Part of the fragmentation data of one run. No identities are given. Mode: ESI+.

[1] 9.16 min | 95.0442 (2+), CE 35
Mz = { 53.9982,54.0346,63.0234,67.0549,68.0502,71.0298,71.5299,72.0286,72.5302,77.9925,81.0312,81.0338,83.0380,83.5365 };
abundance = { 6,6,4,7,7,11,29,100,4,5,4,28,8,28 };

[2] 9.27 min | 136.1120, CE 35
Mz = { 121.0887,136.1120 };
abundance = { 2,100 };

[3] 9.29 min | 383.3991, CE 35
Mz = { 171.9638,193.1335,219.1535,225.7507,243.8825,257.0733,278.9906,300.9571,313.1749,315.0813,317.0688,329.9799,373.2979 };
abundance = { 30,83,100,29,29,35,30,28,57,30,33,34,28 };

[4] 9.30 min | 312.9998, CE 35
Mz = { 78.9667,79.0219,91.0548,124.8975,126.8956,126.9091,130.1075,149.0235,176.0256,186.8169,193.1337,215.9654,248.9597,295.1640 };
abundance = { 11,10,100,14,26,13,11,34,17,11,29,78,10,12 };

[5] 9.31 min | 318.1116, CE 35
Mz = { 219.0169,230.0330,248.0432,254.0327,270.0642,272.0435,272.0797,286.0589,288.0753,290.0901,294.8621,295.0958,313.1065,318.1116 };
abundance = { 16,13,40,24,24,23,23,9,17,83,18,69,100,24 };

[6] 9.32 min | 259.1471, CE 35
Mz = { 189.1277,212.8921,212.9759,213.0004,213.1647,217.1586,218.2765,230.9021,235.9078,235.9790,235.9921,236.0171,253.9187,254.0277 };
abundance = { 15,79,51,15,15,31,54,100,19,14,55,24,28,16 };

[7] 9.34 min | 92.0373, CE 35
Mz = { 52.0190,65.0267,80.9229,92.0374 };
abundance = { 100,21,7,9 };

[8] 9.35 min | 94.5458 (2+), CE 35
Mz = { 62.0245,62.5248,71.0298,71.5299,72.0285,80.0350,80.5351,81.0339,82.5377,83.0378,83.5364,91.5428,100.0248,118.0351 };
abundance = { 4,2,100,19,23,23,6,5,24,5,5,4,4,3 };

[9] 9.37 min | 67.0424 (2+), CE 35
Mz = { 50.4083,59.1177,60.7766,67.0424,69.4062,72.3728,72.3750,72.4648,91.1177,94.2746,104.0372,118.0837,122.6335,123.6829 };
abundance = { 62,70,69,100,67,73,73,69,65,70,75,64,68,79 };

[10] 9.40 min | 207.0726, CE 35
Mz = { 83.0862,85.9806,100.0248,115.9239,118.0350,126.9995,143.0301,145.0496,161.0407,183.9454,183.9643,184.0432 };
abundance = { 24,22,48,25,27,22,100,51,44,43,74,43 };

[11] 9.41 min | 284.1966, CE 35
Mz = { 126.8955,136.0622,147.1149,152.0567,193.1337,196.9146,202.0037,214.9249,219.9305,237.9408,239.1392,254.0016,260.9570,270.8622 };
abundance = { 5,4,4,100,7,9,3,23,10,30,13,3,4,5 };

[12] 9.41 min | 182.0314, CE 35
Mz = { 99.9708,117.9814,117.9905,134.9988,135.9918,135.9999,139.1230,153.0094,154.0102,159.0079,159.0159,159.0619,176.0254,177.0262 };
abundance = { 15,24,8,16,56,96,8,25,100,12,37,7,5,58 };

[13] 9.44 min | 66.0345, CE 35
Mz = { 56.0035,63.9912,66.0345 };
abundance = { 2,3,100 };

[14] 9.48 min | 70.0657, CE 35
Mz = { 68.0501,70.0658 };
abundance = { 1,100 };

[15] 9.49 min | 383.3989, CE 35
Mz = { 53.9075,84.0660,117.0407,165.1392,193.1339,313.1759,354.8043 };
abundance = { 24,27,23,28,100,40,25 };

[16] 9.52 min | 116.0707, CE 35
Mz = { 70.0658,116.0709 };
abundance = { 100,32 };

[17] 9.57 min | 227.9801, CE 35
Mz = { 81.0705,83.0861,95.0859,104.9011,109.1015,141.0005,145.9274,163.9378,170.0271,175.1480,181.9483,186.9539,204.9643,227.9801 };
abundance = { 4,4,8,14,5,9,3,35,8,5,100,11,29,6 };

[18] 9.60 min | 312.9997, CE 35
Mz = { 51.0620,91.0546,148.1119,149.0229,153.9177,158.0150,176.0251,177.0652,193.1334,194.1176,239.1385 };
abundance = { 10,100,11,24,10,13,10,10,29,13,15 };

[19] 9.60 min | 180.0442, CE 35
Mz = { 116.9884,134.9988,153.0093,155.0136,157.9344,158.0148,176.0253 };
abundance = { 4,81,100,2,1,35,56 };

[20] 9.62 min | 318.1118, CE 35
Mz = { 219.0164,230.0327,248.0439,254.0336,270.0645,272.0435,272.0793,272.8811,288.0744,290.0905,294.8615,295.0956,313.1062,318.1125 };
abundance = { 7,15,49,22,25,16,17,7,16,90,9,89,100,23 };

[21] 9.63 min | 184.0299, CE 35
Mz = { 60.9512,109.0764,110.0715,111.0556,119.9878,136.0455,137.9981,140.1184,143.0036,155.0070,156.0078,161.0141,161.0412,179.0242 };
abundance = { 6,5,4,4,49,4,100,4,10,5,14,25,5,5 };

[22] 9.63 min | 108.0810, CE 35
Mz = { 69.4254,72.3710,79.1632,108.0811 };
abundance = { 1,2,1,100 };

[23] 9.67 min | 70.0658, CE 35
Mz = { 68.0502,70.0658 };
abundance = { 1,100 };

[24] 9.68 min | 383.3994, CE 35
Mz = { 63.9741,74.0311,80.9484,126.8958,136.9792,137.9547,193.1335,271.0066,271.7518,275.8972,313.1737 };
abundance = { 26,24,47,32,33,27,100,28,32,26,30 };

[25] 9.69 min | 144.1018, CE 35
Mz = { 58.0659,144.1019 };
abundance = { 2,100 };

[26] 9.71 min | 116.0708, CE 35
Mz = { 70.0658,116.0708 };
abundance = { 100,34 };

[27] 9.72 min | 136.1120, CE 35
Mz = { 121.0889,136.1120 };
abundance = { 2,100 };

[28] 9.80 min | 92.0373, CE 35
Mz = { 52.0190,63.9775,65.0268,73.0737,92.0374 };
abundance = { 100,7,25,7,10 };

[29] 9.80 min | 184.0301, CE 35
Mz = { 60.9512,98.0967,101.9775,109.0763,110.0716,111.0556,119.9878,137.0019,137.9982,143.0036,156.0079,161.0142,161.0405,184.0300 };
abundance = { 6,1,3,1,1,1,50,1,100,12,2,27,1,3 };

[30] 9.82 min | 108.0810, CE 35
Mz = { 50.9219,71.9990,108.0811 };
abundance = { 1,1,100 };

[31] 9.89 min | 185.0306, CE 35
Mz = { 102.9032,119.9879,120.9881,126.9758,137.9984,138.0039,138.9988,143.0035,144.0045,157.0052,161.0138,161.9401,162.0156,179.9506 };
abundance = { 22,32,58,7,55,9,100,9,10,8,11,32,21,72 };

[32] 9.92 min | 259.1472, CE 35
Mz = { 78.9198,97.9384,106.0312,135.0798,174.9859,179.9904,180.2228,194.9903,200.1154,212.9519,213.0007,217.1583,235.9680,236.0165 };
abundance = { 22,22,21,21,33,24,22,38,68,100,40,37,31,48 };

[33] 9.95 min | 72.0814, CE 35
Mz = { 55.0550,56.0502,57.0581,72.0815 };
abundance = { 21,1,7,100 };

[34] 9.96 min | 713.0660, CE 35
Mz = { 71.0377,88.0641,90.0611,177.0434,179.0404,181.0376,232.0439,283.0496,285.0465,287.0432,336.0526,338.0498,340.0466,342.0444 };
abundance = { 22,51,17,90,100,22,14,36,98,50,26,88,67,13 };

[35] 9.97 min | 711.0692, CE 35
Mz = { 71.0377,88.0641,90.0614,177.0434,179.0405,230.0467,283.0497,285.0466,287.0437,336.0528,338.0498,340.0464,391.0544,470.7781 };
abundance = { 19,43,6,100,59,7,54,78,18,42,91,22,8,6 };

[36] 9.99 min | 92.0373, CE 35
Mz = { 52.0190,65.0267,66.0220,92.0373 };
abundance = { 100,16,8,12 };

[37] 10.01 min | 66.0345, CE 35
Mz = { 50.2582,53.3606,55.6661,66.0346 };
abundance = { 3,4,4,100 };

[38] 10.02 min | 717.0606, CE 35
Mz = { 71.0376,88.0641,90.0611,177.0432,179.0405,181.0374,285.0465,287.0439,289.0406,301.9752,338.0505,340.0468,342.0440,714.7831 };
abundance = { 15,42,19,37,100,52,46,73,34,15,34,88,59,15 };

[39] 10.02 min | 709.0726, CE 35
Mz = { 71.0377,88.0641,90.0609,119.1480,177.0434,179.0405,182.8999,230.0469,283.0497,285.0463,336.0526,338.0501,486.0105,565.1996 };
abundance = { 13,35,7,5,100,27,5,7,69,55,61,54,5,5 };

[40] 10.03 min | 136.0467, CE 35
Mz = { 55.0186,56.0219,63.0270,64.0264,64.0304,65.0227,73.0291,74.0324,78.9771,78.9929,91.0395,91.0546,92.0426,121.0888 };
abundance = { 3,4,79,19,53,2,90,100,1,1,4,2,2,3 };

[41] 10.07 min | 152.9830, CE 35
Mz = { 54.0137,60.0771,88.9059,120.9988,136.0880 };
abundance = { 67,100,80,83,72 };

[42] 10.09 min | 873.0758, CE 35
Mz = { 177.0436,179.0407,283.0501,285.0453,294.8788,338.0504,340.0475,381.1529,443.7187,479.6871,510.0126,552.0594,553.0623,691.5350 };
abundance = { 86,56,54,95,42,100,87,44,50,52,44,64,49,50 };

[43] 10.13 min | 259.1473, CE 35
Mz = { 63.9273,83.0254,93.0611,162.1354,217.1580 };
abundance = { 88,75,79,79,100 };

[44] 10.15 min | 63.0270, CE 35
Mz = { 59.9673,61.0114,63.0271 };
abundance = { 1,28,100 };

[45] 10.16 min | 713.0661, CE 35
Mz = { 71.0378,88.0642,90.0611,177.0435,179.0406,181.0375,220.0593,283.0496,285.0468,287.0440,336.0534,338.0500,340.0472,342.0434 };
abundance = { 22,43,16,95,100,22,11,40,90,50,24,92,76,15 };

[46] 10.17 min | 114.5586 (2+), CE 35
Mz = { 55.0549,69.0705,69.4094,70.0657,72.0815,73.0291,79.0046,79.0548,85.0766,86.0605,96.0812,97.0845,98.0969,194.0711 };
abundance = { 11,9,5,7,100,7,5,12,6,6,6,9,15,5 };

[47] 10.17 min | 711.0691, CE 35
Mz = { 71.0378,88.0641,90.0612,177.0434,179.0404,230.0463,232.0439,283.0496,285.0467,287.0439,336.0527,338.0499,340.0466,391.0534 };
abundance = { 17,46,12,100,73,6,6,61,79,22,46,88,33,5 };

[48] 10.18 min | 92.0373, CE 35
Mz = { 52.0190,53.9407,65.0267,68.9183,75.9464,83.0061,92.0374 };
abundance = { 100,8,19,8,9,8,14 };

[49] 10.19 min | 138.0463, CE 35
Mz = { 56.0219,56.0502,63.0269,64.0303,65.0228,66.0261,73.0290,74.0324,75.0332,76.0366,91.0395,92.0428,133.0222,138.0465 };
abundance = { 3,2,5,4,60,38,43,66,4,4,2,5,2,100 };

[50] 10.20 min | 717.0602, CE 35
Mz = { 71.0377,88.0642,90.0611,177.0434,179.0406,181.0376,283.0501,285.0468,287.0439,289.0406,338.0499,340.0473,342.0441,344.0416 };
abundance = { 12,39,30,38,100,54,9,48,73,32,32,63,56,13 };

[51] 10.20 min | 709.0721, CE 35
Mz = { 71.0377,88.0642,90.0614,105.0905,177.0436,179.0406,230.0466,232.0435,243.9871,283.0497,285.0468,336.0531,338.0502,419.8268 };
abundance = { 12,36,4,4,100,29,5,3,2,74,38,65,51,2 };

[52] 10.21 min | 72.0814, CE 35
Mz = { 55.0550,56.0503,57.0581,72.0815 };
abundance = { 17,1,5,100 };

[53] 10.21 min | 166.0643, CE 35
Mz = { 82.0144,100.0247,102.0223,107.0732,118.0351,120.0143,120.0326,123.0404,125.0199,125.0380,138.0246,141.0508,143.0301,161.0407 };
abundance = { 7,78,38,6,62,33,37,8,3,7,15,7,100,36 };

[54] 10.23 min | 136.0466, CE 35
Mz = { 55.0185,56.0219,61.0115,62.0422,63.0270,64.0264,64.0304,65.0228,73.0291,74.0324,91.0395,92.0429,100.8507,106.9040 };
abundance = { 3,4,1,1,87,20,57,2,97,100,2,2,1,1 };

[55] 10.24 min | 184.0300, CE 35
Mz = { 60.9512,101.9775,110.0715,111.0556,119.9878,137.0019,137.9982,143.0036,161.0142,161.0403,184.0297 };
abundance = { 5,3,1,3,49,1,100,13,23,1,4 };

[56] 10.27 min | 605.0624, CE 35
Mz = { 71.0377,88.0641,90.0613,177.0435,179.0406,209.2275,276.0204,283.0494,285.0463,287.0435,336.0524,338.0499,340.0465,565.5045 };
abundance = { 39,57,18,97,100,15,15,46,84,19,27,98,37,18 };

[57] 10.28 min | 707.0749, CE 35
Mz = { 57.0323,62.0259,69.9533,71.0376,88.0641,124.8466,177.0435,226.8328,230.0464,283.0496,336.0526,497.2770,529.4893,683.0737 };
abundance = { 4,3,4,15,34,3,99,4,5,89,100,4,4,4 };

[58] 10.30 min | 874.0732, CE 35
Mz = { 177.0434,179.0404,285.0458,287.0443,301.9763,336.0529,338.0501,340.0476,391.0526,392.0500,393.0505,395.0483,446.0537,553.0551 };
abundance = { 61,65,82,44,36,28,100,97,36,20,48,21,28,22 };

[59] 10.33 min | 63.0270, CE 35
Mz = { 59.9672,61.0114,63.0270 };
abundance = { 2,28,100 };

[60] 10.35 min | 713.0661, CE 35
Mz = { 71.0377,88.0641,90.0612,177.0435,179.0404,181.0372,283.0496,285.0465,287.0437,336.0521,338.0498,340.0471,342.0448,393.0497 };
abundance = { 13,34,11,83,100,14,32,77,42,22,87,70,15,8 };

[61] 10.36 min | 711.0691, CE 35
Mz = { 71.0377,88.0641,90.0612,177.0434,179.0405,181.0376,221.1931,283.0497,285.0465,287.0439,336.0528,338.0499,340.0469,391.0532 };
abundance = { 14,34,5,100,64,5,5,50,72,16,42,83,26,5 };

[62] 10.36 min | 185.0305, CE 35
Mz = { 58.0658,60.9512,82.0658,119.9879,120.9882,137.9982,138.9988,144.0045,162.0152 };
abundance = { 14,10,66,27,54,48,100,11,34 };

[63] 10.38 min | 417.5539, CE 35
Mz = { 54.0657,104.0350,138.1150,145.8978,180.1603,182.9181,218.2771,312.6759,338.0515,402.8007,414.0433 };
abundance = { 39,48,51,44,42,61,100,48,86,46,48 };

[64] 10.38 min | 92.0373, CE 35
Mz = { 52.0190,55.1742,58.9546,65.0267,65.2782,67.1678,73.8085 };
abundance = { 100,8,8,22,10,9,8 };

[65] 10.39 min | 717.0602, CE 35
Mz = { 71.0377,73.0347,88.0641,90.0611,177.0435,179.0405,181.0375,285.0468,287.0437,289.0409,338.0499,340.0471,342.0440,344.0412 };
abundance = { 12,9,35,25,38,100,60,54,74,34,34,82,68,18 };

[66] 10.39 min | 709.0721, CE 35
Mz = { 71.0377,88.0641,90.0612,105.0906,177.0435,179.0405,230.0468,232.0433,283.0497,285.0466,336.0528,338.0499,389.0555,391.0526 };
abundance = { 16,36,5,4,100,28,7,4,67,45,67,56,3,4 };

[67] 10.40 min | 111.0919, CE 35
Mz = { 70.0658,111.0920 };
abundance = { 17,100 };

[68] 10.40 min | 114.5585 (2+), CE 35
Mz = { 55.0550,59.0611,69.0705,70.0658,72.0815,79.0549,86.9686,96.0813,98.0603,98.0968,109.7220,163.7504,191.3358,191.7962 };
abundance = { 10,8,8,6,100,8,4,8,6,15,4,4,4,4 };

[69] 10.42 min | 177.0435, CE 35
Mz = { 76.9286,102.8752,117.0741,121.0285,149.0233,153.9371,154.0121,171.9866 };
abundance = { 9,4,7,4,100,6,4,4 };

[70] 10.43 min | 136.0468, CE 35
Mz = { 54.0103,55.0186,56.0220,63.0270,64.0265,64.0304,73.0291,74.0324,91.0396,92.0429,105.9150,121.0889 };
abundance = { 1,3,4,82,22,62,91,100,3,3,1,3 };

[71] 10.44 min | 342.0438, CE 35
Mz = { 69.0338,71.0610,88.0642,102.8668,115.1389,160.1036,173.1010,179.0404,180.2343,181.0377,244.7640 };
abundance = { 38,38,42,42,44,50,49,100,40,89,47 };

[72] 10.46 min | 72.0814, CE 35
Mz = { 55.0550,56.0502,57.0581,72.0814 };
abundance = { 18,1,5,100 };

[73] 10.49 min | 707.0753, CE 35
Mz = { 71.0377,88.0642,105.0905,177.0436,201.2039,218.8395,230.0467,283.0498,336.0531,342.2809,371.0255,383.9723,389.0564,565.6269 };
abundance = { 9,32,5,100,3,10,10,86,98,3,3,3,3,3 };

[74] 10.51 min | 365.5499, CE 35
Mz = { 75.9918,96.0705,100.8751,104.9836,136.9886,202.2428,224.9529,289.1053 };
abundance = { 72,84,82,82,100,78,86,94 };

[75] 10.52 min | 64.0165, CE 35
Mz = { 50.8201,60.8638,61.7598 };
abundance = { 77,100,87 };

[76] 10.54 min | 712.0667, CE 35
Mz = { 71.0377,88.0641,177.0433,178.0406,179.0405,283.0497,284.0475,285.0466,286.0439,287.0435,336.0529,338.0500,339.0471,340.0469 };
abundance = { 25,49,100,16,66,46,20,74,28,28,37,84,44,49 };

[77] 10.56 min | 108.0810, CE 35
Mz = { 108.0392,108.0444,108.0563,108.0811 };
abundance = { 2,2,3,100 };

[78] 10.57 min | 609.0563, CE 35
Mz = { 55.9612,71.0378,88.0641,90.0611,177.0435,179.0405,181.0378,219.0725,285.0470,287.0438,289.0417,338.0506,340.0471,342.0442 };
abundance = { 15,28,57,22,46,100,53,50,28,68,22,37,73,35 };

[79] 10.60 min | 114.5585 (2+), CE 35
Mz = { 55.0550,59.0611,68.0501,69.0705,70.0657,72.0815,72.1747,79.0546,96.0812,98.0606,98.0968,203.7377,217.2855,217.2983 };
abundance = { 5,6,6,9,8,100,5,6,6,7,15,5,19,7 };

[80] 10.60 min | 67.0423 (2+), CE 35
Mz = { 54.6957,58.7909,61.3611,61.7560,72.6934,77.5423,83.0012,109.5673 };
abundance = { 80,71,100,79,75,77,86,89 };

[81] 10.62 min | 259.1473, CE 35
Mz = { 50.9683,63.9072,78.9244,129.1286,148.0701,153.9617,156.9512,167.9923,189.9428,190.7729,216.2316 };
abundance = { 13,12,13,17,13,12,13,13,17,13,100 };

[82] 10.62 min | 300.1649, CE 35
Mz = { 64.9826,70.9482,127.0842,270.9801,290.2220 };
abundance = { 76,68,78,100,87 };

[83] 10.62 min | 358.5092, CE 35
Mz = { 64.0577,64.0683,121.8937,200.2557,203.8255,204.8792 };
abundance = { 100,70,78,81,86,77 };

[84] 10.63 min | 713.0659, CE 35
Mz = { 71.0377,88.0641,90.0611,177.0435,179.0405,181.0375,232.0441,283.0496,285.0466,287.0436,336.0526,338.0499,340.0470,342.0448 };
abundance = { 17,47,14,93,100,21,10,32,84,51,23,88,71,10 };

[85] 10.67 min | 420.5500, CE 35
Mz = { 57.0707,98.0200,171.1382,209.7545,301.9743,397.7706,400.3521,403.4186 };
abundance = { 27,27,100,26,45,28,27,24 };

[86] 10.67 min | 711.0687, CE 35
Mz = { 71.0378,88.0641,90.0611,177.0435,179.0406,181.0376,230.0465,283.0496,285.0468,287.0439,336.0533,338.0500,340.0475,391.0535 };
abundance = { 19,41,8,100,63,6,7,50,73,14,34,77,20,6 };

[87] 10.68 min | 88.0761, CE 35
Mz = { 70.0658,71.0499,72.9986,88.0762 };
abundance = { 70,6,3,100 };

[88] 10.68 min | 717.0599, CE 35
Mz = { 71.0377,88.0642,90.0612,177.0435,179.0405,181.0375,218.8422,285.0468,287.0436,289.0407,338.0499,340.0470,342.0442,344.0406 };
abundance = { 12,37,26,33,100,56,10,44,75,37,33,70,58,12 };

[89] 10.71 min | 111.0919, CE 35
Mz = { 70.0658,111.0919 };
abundance = { 17,100 };

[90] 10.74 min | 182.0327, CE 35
Mz = { 58.9541,99.9710,99.9803,117.9907,136.0010,141.0064,154.0108,159.0169,182.0327 };
abundance = { 6,2,7,64,100,11,1,21,3 };

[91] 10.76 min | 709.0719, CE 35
Mz = { 71.0377,88.0641,90.0612,105.0905,124.0406,177.0434,179.0405,230.0474,283.0497,285.0465,336.0529,338.0500,338.0735,389.0555 };
abundance = { 15,31,4,3,3,100,30,6,67,46,64,58,3,3 };

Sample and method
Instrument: Q Exactive
Study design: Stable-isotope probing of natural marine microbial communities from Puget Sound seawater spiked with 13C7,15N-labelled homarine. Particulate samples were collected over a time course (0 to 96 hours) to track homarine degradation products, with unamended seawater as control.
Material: marine particulate matter on filter
Time: 0 hours
Method: HILIC positive mode DDA
Treatment: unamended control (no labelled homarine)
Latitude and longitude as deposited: 48.15 N, 123.01 W
Setting: Puget Sound seawater, 8 m depth, summer
Title: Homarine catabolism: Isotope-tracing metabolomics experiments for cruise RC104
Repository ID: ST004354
